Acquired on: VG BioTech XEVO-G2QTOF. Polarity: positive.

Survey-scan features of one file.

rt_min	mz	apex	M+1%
0.76	73.530	9.0e1	-
0.94	381.079	1.5e3	15
1.10	116.017	3.7e1	-
1.14	179.046	1.4e2	-
1.14	308.086	5.8e1	-
1.24	111.008	4.3e1	-
1.29	129.017	4.4e1	-
1.36	162.019	2.0e2	-
1.37	144.010	9.4e1	-
1.38	308.100	1.7e2	-
1.40	179.048	3.8e2	-
1.40	162.022	2.9e2	-
1.40	76.020	1.5e2	-
1.40	245.063	5.7e1	-
1.41	233.063	1.1e2	-
1.41	308.088	4.1e2	-
1.43	84.045	1.2e2	-
1.50	68.997	1.4e2	-
1.54	87.009	5.1e1	-
1.56	111.006	7.6e1	-
1.80	132.101	1.7e2	-
1.89	86.095	6.6e2	-
1.92	202.179	4.2e2	-
1.96	325.143	1.2e2	-
1.97	145.073	1.5e2	-
2.12	163.043	1.1e2	-
2.14	117.033	9.1e1	-
2.15	89.035	7.7e1	-
2.16	163.039	3.6e2	-
2.16	164.046	4.3e1	-
2.17	145.029	1.3e2	-
2.17	89.039	1.0e2	-
2.18	117.035	7.3e1	-
2.19	135.041	1.3e2	-
2.27	103.055	1.0e2	-
2.27	166.085	4.4e2	-
2.27	149.060	8.4e1	-
2.28	120.080	2.0e3	11
2.29	103.052	1.4e2	-
2.29	167.084	3.7e1	-
